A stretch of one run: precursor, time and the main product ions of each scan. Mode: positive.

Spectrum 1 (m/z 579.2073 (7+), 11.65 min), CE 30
[281.102] 50
[282.106] 7
[283.175] 11
[295.146] 3
[307.117] 5
[309.191] 5
[317.159] 5
[323.113] 4
[325.129] 36
[326.132] 7
[327.201] 7
[341.065] 6
[353.217] 5
[359.075] 4
[369.155] 20
[370.158] 4
[371.228] 5
[385.092] 59
[386.095] 4
[397.242] 3
[413.181] 11
[415.253] 5
[429.118] 100
[430.122] 9
[457.207] 5
[459.284] 4
[473.144] 27
[501.234] 3
[503.308] 3
[517.173] 8
[547.335] 3
[561.197] 21
[562.202] 3
[579.208] 6
[591.359] 3
[679.413] 3

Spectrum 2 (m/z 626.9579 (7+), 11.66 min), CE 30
[300.191] 13
[307.118] 18
[309.191] 31
[314.867] 9
[317.706] 12
[323.113] 15
[325.129] 100
[326.132] 22
[327.201] 31
[339.718] 9
[351.144] 9
[353.217] 23
[369.155] 62
[370.158] 17
[371.228] 21
[397.244] 14
[413.181] 34
[414.303] 10
[415.254] 16
[441.270] 10
[457.208] 17
[459.281] 11
[503.309] 15
[547.333] 16
[591.357] 11
[635.388] 12
[679.414] 12
[696.437] 11
[723.439] 15
[767.465] 13
[784.490] 10
[811.493] 9
[828.512] 11
[872.539] 11
[916.572] 9
[1048.647] 11

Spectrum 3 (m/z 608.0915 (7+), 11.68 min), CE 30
[295.148] 8
[295.691] 12
[300.191] 9
[301.154] 9
[307.118] 23
[309.191] 28
[314.867] 8
[323.113] 16
[325.129] 100
[326.133] 19
[327.202] 27
[353.217] 22
[367.140] 9
[369.155] 67
[370.158] 12
[371.229] 19
[397.245] 13
[413.181] 29
[414.184] 7
[415.253] 17
[441.269] 9
[457.203] 17
[459.280] 19
[485.298] 7
[501.233] 9
[503.309] 11
[547.332] 13
[564.360] 7
[591.359] 44
[635.383] 9
[679.410] 13
[723.440] 10
[767.461] 9
[784.490] 9
[811.494] 8
[899.549] 9

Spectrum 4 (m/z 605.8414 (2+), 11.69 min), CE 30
[87.044] 35
[88.023] 18
[89.060] 100
[90.063] 4
[102.067] 20
[103.039] 9
[110.036] 67
[110.538] 10
[113.060] 4
[117.055] 4
[117.091] 9
[124.081] 16
[131.070] 7
[133.086] 75
[134.089] 5
[146.094] 11
[149.023] 14
[155.099] 7
[163.039] 5
[168.107] 6
[175.096] 4
[176.075] 7
[177.112] 35
[190.120] 4
[193.049] 18
[198.089] 4
[199.125] 10
[207.065] 22
[221.138] 16
[237.076] 10
[243.151] 5
[265.165] 5
[281.102] 10
[283.174] 4
[325.128] 7
[369.154] 4

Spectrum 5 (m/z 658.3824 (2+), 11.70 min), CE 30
[102.068] 14
[103.039] 8
[110.036] 46
[110.538] 6
[113.060] 4
[117.091] 8
[124.081] 10
[131.070] 6
[133.086] 66
[134.089] 4
[146.094] 6
[149.023] 8
[155.099] 4
[163.039] 26
[168.107] 3
[175.097] 4
[176.076] 4
[177.112] 31
[193.050] 12
[198.089] 3
[199.125] 8
[207.065] 100
[208.069] 7
[221.139] 13
[229.652] 4
[237.076] 8
[243.152] 5
[251.664] 4
[265.165] 3
[281.102] 6
[283.175] 3
[325.128] 5
[649.869] 6
[650.372] 3
[658.382] 11
[1092.673] 6

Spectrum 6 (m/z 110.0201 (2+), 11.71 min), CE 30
[51.369] 90
[52.201] 86
[57.975] 93
[60.243] 90
[84.786] 93
[86.103] 84
[118.016] 93
[130.194] 98
[165.846] 91
[170.303] 100
[188.526] 90

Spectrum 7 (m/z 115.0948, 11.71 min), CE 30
[54.482] 43
[55.392] 50
[56.438] 48
[57.401] 47
[69.636] 100
[92.031] 43

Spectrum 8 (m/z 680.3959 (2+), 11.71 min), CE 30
[102.068] 7
[103.039] 4
[110.036] 20
[110.538] 3
[113.060] 2
[117.054] 2
[117.091] 5
[124.081] 5
[131.070] 4
[133.086] 42
[134.089] 2
[146.094] 3
[149.023] 6
[155.099] 3
[163.039] 27
[175.096] 2
[177.112] 18
[193.049] 8
[199.125] 4
[207.065] 100
[208.069] 7
[221.138] 8
[229.652] 3
[237.076] 6
[243.152] 3
[251.091] 2
[251.664] 3
[265.165] 2
[281.102] 4
[325.128] 3
[339.143] 2
[671.883] 6
[672.383] 4
[680.396] 15
[1136.699] 6
[1137.702] 3

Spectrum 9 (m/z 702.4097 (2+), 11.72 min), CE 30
[102.067] 6
[103.039] 3
[110.036] 18
[110.538] 2
[117.054] 2
[117.091] 5
[124.081] 4
[131.070] 4
[133.086] 38
[146.094] 2
[149.023] 5
[155.099] 2
[163.039] 29
[175.097] 2
[177.112] 14
[193.049] 6
[199.125] 3
[207.065] 100
[208.069] 8
[221.138] 7
[229.652] 2
[237.076] 5
[243.152] 2
[251.092] 2
[251.665] 2
[281.102] 3
[325.128] 2
[339.143] 2
[693.894] 5
[694.397] 3
[702.408] 16
[1180.725] 5
[1181.729] 2

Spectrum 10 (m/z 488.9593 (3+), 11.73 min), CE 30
[101.060] 3
[102.067] 5
[110.036] 12
[117.054] 3
[117.091] 3
[121.065] 3
[124.081] 3
[131.070] 3
[133.086] 33
[149.023] 2
[155.099] 3
[163.039] 53
[164.042] 4
[177.112] 13
[193.049] 5
[199.125] 3
[207.065] 100
[208.069] 10
[221.139] 6
[229.652] 3
[237.075] 3
[281.103] 3
[612.879] 4
[613.381] 3
[621.394] 4
[621.893] 3
[634.895] 3
[635.395] 2
[643.404] 4
[643.907] 2
[724.420] 3
[724.925] 2

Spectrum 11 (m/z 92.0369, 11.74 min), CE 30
[52.019] 100
[59.931] 26
[71.050] 21
[88.873] 19
[89.002] 64

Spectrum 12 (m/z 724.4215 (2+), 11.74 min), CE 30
[102.067] 7
[103.039] 3
[110.036] 22
[110.538] 3
[113.060] 3
[117.054] 5
[117.091] 5
[124.081] 6
[131.070] 4
[133.086] 43
[134.089] 3
[146.094] 3
[149.023] 6
[155.099] 3
[163.039] 27
[168.107] 2
[175.097] 3
[177.112] 16
[193.050] 8
[199.125] 4
[207.065] 100
[208.069] 8
[221.138] 9
[229.652] 2
[237.076] 5
[243.152] 3
[251.092] 3
[251.665] 2
[281.102] 4
[283.175] 2
[325.128] 2
[339.143] 2
[715.910] 6
[716.410] 3
[724.422] 20
[1224.746] 4

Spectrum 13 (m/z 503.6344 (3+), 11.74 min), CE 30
[110.036] 8
[117.091] 3
[121.065] 2
[124.081] 2
[131.070] 2
[133.086] 36
[146.093] 2
[149.023] 3
[155.099] 2
[163.039] 49
[164.042] 4
[177.112] 15
[193.050] 7
[199.125] 3
[207.065] 100
[208.069] 10
[221.139] 5
[229.653] 3
[237.076] 6
[243.152] 3
[251.665] 2
[281.104] 2
[409.182] 5
[427.193] 4
[445.204] 4
[634.893] 6
[635.394] 3
[643.403] 5
[643.909] 3
[656.908] 2
[665.415] 3
[665.918] 2
[746.434] 2
[746.936] 2

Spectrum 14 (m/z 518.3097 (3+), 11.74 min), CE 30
[110.036] 10
[117.055] 2
[117.091] 3
[124.081] 3
[131.070] 2
[133.086] 30
[134.089] 2
[149.023] 2
[155.099] 3
[163.039] 46
[164.042] 4
[177.112] 14
[193.050] 5
[199.125] 3
[207.065] 100
[208.069] 11
[221.138] 7
[229.652] 2
[237.076] 5
[243.151] 2
[251.091] 2
[251.665] 3
[273.678] 2
[656.906] 7
[657.407] 4
[665.420] 8
[665.918] 4
[666.424] 3
[687.432] 3
[687.938] 2
[768.448] 2
[768.949] 3

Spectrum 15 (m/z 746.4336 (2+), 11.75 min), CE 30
[103.039] 4
[110.036] 54
[110.538] 6
[113.060] 6
[117.055] 13
[117.091] 12
[124.081] 13
[131.070] 7
[133.086] 76
[134.089] 5
[146.094] 9
[149.024] 13
[155.099] 4
[163.039] 24
[168.107] 6
[175.096] 5
[176.075] 6
[177.112] 36
[190.120] 4
[193.050] 19
[199.125] 9
[207.065] 100
[207.639] 4
[208.069] 6
[221.139] 16
[229.652] 4
[237.076] 14
[243.152] 4
[251.665] 5
[265.163] 4
[281.102] 13
[325.128] 8
[737.921] 8
[738.419] 5
[746.435] 29
[1268.780] 5

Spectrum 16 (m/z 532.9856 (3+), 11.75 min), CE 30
[110.036] 13
[110.538] 2
[117.055] 4
[117.091] 3
[124.081] 3
[131.070] 3
[133.086] 35
[134.089] 2
[146.094] 2
[149.023] 3
[155.099] 3
[163.039] 43
[164.042] 4
[177.112] 15
[193.049] 4
[199.125] 4
[207.065] 100
[208.069] 11
[221.138] 8
[229.652] 2
[237.076] 3
[243.152] 3
[251.665] 3
[281.102] 3
[325.128] 2
[678.918] 4
[679.419] 4
[687.432] 7
[687.934] 6

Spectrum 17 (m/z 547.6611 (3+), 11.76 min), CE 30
[117.055] 4
[117.091] 3
[121.065] 2
[124.081] 4
[131.070] 3
[133.086] 36
[134.089] 2
[146.094] 3
[149.023] 4
[155.099] 3
[163.039] 38
[164.042] 4
[175.097] 2
[177.112] 17
[193.050] 6
[199.125] 5
[207.065] 100
[208.069] 13
[221.139] 8
[229.652] 3
[237.076] 5
[243.152] 3
[251.664] 3
[281.103] 3
[283.176] 2
[700.934] 4
[701.433] 3
[709.446] 8
[709.949] 6
[710.451] 2

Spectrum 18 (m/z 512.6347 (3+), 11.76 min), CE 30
[110.036] 44
[110.538] 8
[117.055] 8
[117.091] 6
[121.065] 9
[124.081] 12
[131.070] 6
[133.086] 57
[134.089] 4
[135.044] 3
[146.094] 6
[149.024] 8
[155.099] 6
[163.039] 43
[164.042] 5
[165.091] 3
[168.106] 4
[175.097] 3
[176.076] 5
[177.112] 31
[193.050] 12
[199.124] 4
[206.058] 3
[207.065] 100
[208.068] 11
[221.138] 12
[229.653] 4
[237.076] 5
[243.151] 4
[265.165] 4
[281.103] 7
[283.175] 4
[325.128] 8
[369.155] 5
[656.907] 3
[771.490] 3

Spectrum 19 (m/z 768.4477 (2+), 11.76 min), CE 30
[110.036] 77
[110.538] 9
[113.060] 9
[117.055] 11
[117.091] 16
[124.081] 16
[131.070] 11
[133.086] 100
[134.089] 7
[146.094] 13
[149.023] 21
[155.099] 6
[163.039] 19
[168.107] 10
[175.097] 7
[176.076] 10
[177.112] 46
[178.116] 4
[190.120] 6
[193.050] 28
[198.088] 6
[199.125] 12
[207.065] 74
[208.069] 6
[221.139] 20
[229.652] 5
[237.076] 25
[243.151] 5
[251.664] 5
[265.165] 5
[281.102] 18
[283.176] 5
[325.129] 10
[369.155] 6
[759.933] 5
[768.451] 27

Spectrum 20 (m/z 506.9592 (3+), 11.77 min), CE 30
[110.036] 73
[110.538] 9
[111.073] 5
[117.055] 15
[117.091] 9
[121.065] 17
[124.081] 18
[131.070] 9
[133.086] 82
[134.089] 5
[146.094] 10
[149.024] 15
[155.099] 13
[163.039] 48
[168.107] 6
[175.097] 5
[177.112] 46
[190.120] 5
[193.050] 13
[199.126] 18
[207.065] 100
[208.068] 16
[221.139] 27
[229.653] 4
[237.076] 9
[243.152] 6
[265.165] 4
[281.102] 9
[283.176] 7
[325.128] 7
[327.203] 5
[369.154] 5
[445.168] 4
[446.168] 4
[454.333] 5
[501.211] 5

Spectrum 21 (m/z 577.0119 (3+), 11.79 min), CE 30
[121.065] 8
[124.081] 17
[131.070] 7
[133.086] 87
[134.089] 5
[146.094] 12
[149.023] 25
[155.099] 8
[163.039] 33
[164.042] 3
[168.107] 7
[175.097] 6
[176.075] 8
[177.112] 43
[178.115] 4
[190.120] 5
[193.050] 22
[198.089] 5
[199.125] 11
[207.065] 100
[208.069] 12
[221.138] 19
[229.652] 5
[237.076] 12
[239.148] 3
[243.152] 8
[251.664] 3
[265.164] 4
[281.102] 14
[283.176] 5
[325.129] 11
[369.155] 6
[413.183] 3
[571.671] 3
[753.470] 4
[753.972] 8

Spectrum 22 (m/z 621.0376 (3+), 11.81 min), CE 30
[131.070] 9
[133.086] 100
[134.089] 7
[146.094] 15
[149.023] 39
[155.099] 11
[163.039] 26
[164.104] 4
[168.107] 11
[175.096] 7
[176.076] 12
[177.112] 60
[178.116] 5
[190.120] 6
[193.050] 55
[194.053] 6
[198.089] 6
[199.125] 18
[206.058] 5
[207.065] 83
[208.069] 9
[221.139] 26
[229.652] 5
[237.076] 41
[238.079] 5
[239.148] 4
[243.152] 9
[265.164] 6
[281.102] 23
[282.105] 5
[283.174] 6
[325.128] 17
[327.202] 4
[369.155] 10
[413.180] 5
[819.510] 6

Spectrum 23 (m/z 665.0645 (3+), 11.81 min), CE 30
[146.094] 16
[149.023] 44
[155.099] 11
[163.039] 34
[164.104] 5
[168.107] 11
[175.096] 9
[176.075] 15
[177.112] 66
[178.115] 5
[190.120] 8
[193.049] 87
[194.053] 9
[198.089] 10
[199.125] 19
[206.057] 6
[207.065] 100
[208.069] 9
[221.138] 32
[221.640] 5
[229.652] 8
[237.076] 86
[238.079] 12
[243.152] 12
[251.665] 6
[265.165] 9
[281.102] 33
[283.175] 7
[309.190] 6
[325.128] 22
[353.218] 5
[369.154] 13
[413.180] 6
[665.065] 7
[885.551] 8
[886.051] 6

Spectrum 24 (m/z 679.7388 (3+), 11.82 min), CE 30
[146.094] 13
[149.023] 42
[150.027] 4
[155.099] 10
[163.039] 41
[168.107] 9
[175.096] 8
[176.076] 13
[177.112] 58
[178.116] 5
[190.120] 7
[193.049] 80
[194.053] 9
[198.089] 6
[199.125] 15
[206.057] 6
[207.065] 100
[207.639] 5
[208.068] 11
[219.123] 4
[221.138] 27
[229.652] 6
[237.076] 85
[238.079] 12
[243.151] 10
[251.665] 6
[263.091] 4
[265.165] 7
[281.102] 30
[282.106] 4
[283.175] 7
[307.118] 4
[325.128] 20
[327.201] 4
[369.155] 13
[413.180] 6

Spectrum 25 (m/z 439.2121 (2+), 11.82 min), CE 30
[89.060] 19
[133.086] 8
[162.031] 2
[184.044] 26
[184.546] 4
[193.050] 4
[195.123] 4
[206.057] 100
[206.559] 25
[207.060] 2
[239.149] 2
[303.115] 5
[325.128] 24
[325.630] 7
[333.641] 5
[334.142] 2
[347.141] 17
[347.642] 5
[355.655] 6
[359.077] 2
[385.091] 10
[386.094] 2
[422.184] 2
[429.118] 7
[473.144] 7
[517.170] 3

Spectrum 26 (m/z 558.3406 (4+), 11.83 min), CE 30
[155.099] 8
[163.039] 43
[164.043] 6
[164.104] 3
[168.107] 5
[175.097] 5
[176.076] 3
[177.112] 36
[178.116] 3
[184.044] 3
[190.120] 4
[193.050] 16
[198.089] 3
[199.126] 13
[199.628] 3
[206.058] 8
[207.065] 100
[208.069] 9
[221.138] 17
[229.653] 3
[237.076] 11
[243.152] 5
[251.664] 3
[265.165] 3
[281.102] 8
[283.175] 3
[309.191] 3
[325.128] 8
[327.201] 3
[369.156] 3
[379.299] 5
[504.315] 28
[505.318] 3
[522.324] 7
[738.439] 3
[738.777] 3

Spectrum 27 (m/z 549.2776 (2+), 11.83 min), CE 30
[80.055] 7
[87.044] 16
[88.023] 11
[89.060] 74
[102.068] 7
[110.036] 54
[110.538] 6
[124.081] 6
[133.086] 49
[149.023] 36
[163.039] 10
[177.112] 19
[184.044] 7
[193.050] 100
[194.053] 8
[206.058] 20
[207.065] 17
[221.139] 7
[237.076] 48
[238.079] 5
[281.102] 9
[325.129] 6
[341.066] 6
[359.076] 5
[385.092] 33
[386.095] 6
[427.225] 10
[429.118] 28
[430.121] 5
[435.739] 17
[436.240] 8
[523.246] 5
[531.759] 8
[532.262] 6
[888.480] 8
[1080.521] 4

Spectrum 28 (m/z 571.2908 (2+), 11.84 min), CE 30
[80.055] 8
[87.044] 23
[88.023] 11
[89.060] 89
[102.068] 10
[110.036] 62
[124.081] 7
[133.086] 57
[149.023] 38
[163.039] 12
[177.112] 23
[182.081] 5
[184.044] 8
[193.050] 100
[194.053] 8
[199.125] 6
[206.058] 24
[207.065] 21
[221.139] 10
[237.076] 46
[281.102] 10
[325.128] 7
[341.066] 6
[385.092] 38
[386.095] 7
[429.118] 39
[430.122] 7
[449.238] 7
[457.751] 15
[458.253] 5
[518.327] 9
[545.259] 6
[553.772] 12
[554.275] 6
[696.438] 7
[932.504] 7

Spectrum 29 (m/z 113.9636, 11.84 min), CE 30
[69.305] 100
[97.424] 87
[109.747] 47

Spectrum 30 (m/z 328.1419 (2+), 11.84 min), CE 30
[67.879] 8
[97.423] 4
[98.984] 22
[174.992] 5
[176.990] 3
[208.098] 3
[227.106] 2
[238.110] 23
[238.612] 8
[245.118] 8
[245.620] 2
[252.997] 3
[257.119] 3
[259.115] 4
[268.121] 50
[268.623] 20
[269.125] 2
[275.128] 7
[275.630] 3
[289.126] 2
[298.131] 100
[298.633] 36
[299.134] 3
[328.142] 96

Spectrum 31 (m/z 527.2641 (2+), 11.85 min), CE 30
[73.029] 21
[80.055] 6
[87.044] 17
[88.023] 8
[89.060] 76
[102.068] 9
[110.036] 33
[117.091] 4
[124.081] 6
[131.070] 5
[133.086] 38
[149.023] 19
[162.031] 5
[163.039] 8
[177.112] 16
[184.044] 28
[184.546] 6
[193.050] 45
[206.058] 100
[206.559] 20
[207.065] 14
[221.139] 5
[237.076] 19
[281.104] 6
[385.092] 20
[386.094] 4
[405.212] 4
[413.179] 6
[413.725] 5
[421.693] 7
[429.118] 14
[435.194] 12
[435.693] 5
[443.707] 16
[444.209] 5
[473.144] 6

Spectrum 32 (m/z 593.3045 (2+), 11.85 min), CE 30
[87.044] 25
[88.023] 12
[89.060] 99
[102.067] 12
[110.036] 62
[110.538] 6
[117.091] 6
[124.081] 8
[131.070] 6
[133.086] 65
[146.094] 5
[149.023] 40
[163.039] 10
[177.112] 24
[184.044] 13
[193.049] 100
[194.053] 7
[206.057] 35
[206.559] 6
[207.065] 19
[221.139] 9
[237.076] 49
[281.102] 11
[325.129] 6
[341.066] 8
[359.075] 6
[385.091] 40
[386.095] 6
[429.118] 51
[430.121] 8
[473.144] 8
[479.764] 10
[567.272] 7
[575.785] 18
[576.285] 7
[740.464] 10

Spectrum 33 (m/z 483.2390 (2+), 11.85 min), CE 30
[68.000] 3
[87.044] 2
[89.060] 28
[110.036] 3
[115.075] 2
[117.091] 22
[133.086] 14
[149.023] 3
[162.031] 3
[162.112] 5
[175.133] 12
[177.113] 4
[184.044] 24
[184.546] 5
[193.050] 7
[206.057] 100
[206.559] 21
[233.174] 5
[239.148] 2
[325.129] 6
[325.631] 3
[347.141] 12
[347.644] 5
[355.655] 5
[369.154] 16
[369.656] 7
[377.668] 9
[378.170] 4
[385.092] 13
[391.167] 6
[399.680] 5
[429.118] 8
[466.210] 5
[466.713] 3
[473.144] 8
[517.170] 4

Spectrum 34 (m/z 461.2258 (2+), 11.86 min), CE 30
[67.871] 9
[73.029] 4
[87.044] 2
[89.060] 29
[97.423] 4
[110.036] 6
[133.086] 14
[149.024] 3
[162.032] 5
[177.112] 3
[184.044] 23
[184.546] 5
[193.049] 9
[206.057] 100
[206.559] 24
[237.075] 3
[239.149] 3
[325.128] 16
[325.631] 3
[333.642] 3
[334.143] 2
[347.142] 23
[347.644] 8
[355.654] 7
[356.155] 2
[369.154] 10
[369.656] 3
[377.667] 3
[385.093] 15
[429.115] 7
[443.130] 2
[443.188] 3
[444.197] 4
[444.702] 2
[473.144] 9
[517.169] 3

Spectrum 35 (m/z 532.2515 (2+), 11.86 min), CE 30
[80.055] 7
[87.044] 17
[88.023] 12
[89.060] 74
[101.060] 12
[102.068] 7
[103.039] 3
[110.036] 39
[110.538] 5
[117.091] 4
[124.081] 5
[131.070] 4
[133.086] 48
[149.023] 22
[162.031] 10
[163.039] 8
[176.076] 4
[177.112] 18
[184.044] 37
[184.546] 7
[193.050] 45
[194.053] 4
[199.125] 4
[206.058] 100
[206.559] 19
[207.065] 14
[221.138] 5
[237.076] 24
[272.097] 5
[281.102] 8
[325.129] 6
[385.091] 18
[429.118] 16
[430.121] 3
[473.145] 8
[517.171] 3

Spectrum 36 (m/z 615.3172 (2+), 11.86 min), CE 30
[87.044] 29
[88.023] 11
[89.060] 100
[102.067] 13
[110.036] 56
[110.538] 6
[117.091] 7
[124.081] 10
[131.070] 6
[133.086] 72
[149.023] 36
[163.039] 7
[177.112] 30
[184.044] 15
[193.049] 80
[194.053] 7
[199.125] 7
[206.057] 46
[206.559] 9
[207.065] 16
[221.138] 13
[237.076] 40
[281.102] 10
[325.128] 6
[341.065] 8
[359.076] 6
[385.091] 34
[386.094] 6
[429.118] 54
[430.122] 9
[473.144] 11
[501.779] 6
[589.285] 6
[597.798] 14
[598.299] 7
[784.490] 10

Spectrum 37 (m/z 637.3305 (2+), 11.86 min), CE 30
[88.023] 13
[89.060] 100
[102.067] 14
[110.036] 58
[110.538] 6
[117.091] 8
[124.081] 10
[131.070] 7
[133.086] 76
[146.094] 7
[149.023] 35
[162.031] 5
[163.039] 8
[177.112] 30
[184.044] 15
[193.049] 76
[194.053] 6
[199.125] 7
[206.057] 47
[206.559] 9
[207.065] 16
[221.138] 14
[237.076] 38
[281.102] 10
[325.128] 7
[341.066] 8
[359.076] 6
[385.092] 36
[386.095] 5
[429.118] 53
[430.121] 9
[473.144] 11
[619.811] 14
[620.313] 6
[628.817] 6
[828.516] 8

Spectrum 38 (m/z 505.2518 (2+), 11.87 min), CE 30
[73.029] 4
[87.044] 5
[89.060] 40
[110.036] 9
[133.086] 20
[149.024] 3
[162.031] 4
[177.112] 5
[184.044] 26
[184.546] 5
[193.049] 11
[206.057] 100
[206.559] 22
[207.062] 3
[237.076] 3
[325.129] 6
[347.142] 8
[355.655] 4
[369.155] 13
[369.656] 5
[377.667] 7
[378.168] 3
[385.092] 18
[386.095] 4
[391.168] 13
[391.669] 5
[399.681] 8
[400.182] 3
[413.181] 6
[413.681] 3
[421.695] 6
[429.118] 8
[473.144] 9
[488.225] 5
[488.727] 4
[517.172] 5

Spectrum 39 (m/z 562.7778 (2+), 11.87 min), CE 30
[80.055] 9
[87.044] 21
[88.023] 9
[89.060] 91
[102.068] 12
[110.036] 35
[110.538] 5
[117.091] 6
[124.081] 7
[133.086] 57
[134.089] 5
[146.094] 6
[149.023] 23
[162.031] 9
[163.039] 6
[177.112] 22
[184.044] 32
[184.546] 5
[193.050] 46
[194.053] 4
[199.125] 5
[206.058] 100
[206.559] 19
[207.065] 13
[221.138] 11
[228.071] 5
[237.076] 20
[281.102] 7
[325.129] 5
[385.092] 23
[386.095] 7
[413.180] 4
[429.118] 17
[430.122] 5
[473.144] 8
[479.221] 5

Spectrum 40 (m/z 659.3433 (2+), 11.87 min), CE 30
[102.068] 20
[110.036] 67
[110.538] 7
[117.091] 11
[124.081] 14
[131.070] 9
[133.086] 100
[146.094] 10
[149.023] 38
[155.099] 7
[162.031] 8
[168.107] 7
[177.112] 42
[184.044] 26
[193.050] 80
[194.053] 7
[199.125] 11
[206.058] 70
[206.559] 13
[207.065] 12
[221.139] 18
[237.076] 39
[243.152] 7
[281.102] 13
[325.128] 8
[341.066] 9
[359.076] 8
[385.092] 41
[386.095] 6
[429.118] 62
[430.122] 10
[473.145] 15
[641.825] 11
[642.326] 6
[650.831] 7
[872.543] 10

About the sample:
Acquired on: Thermo Scientific Q Exactive Plus
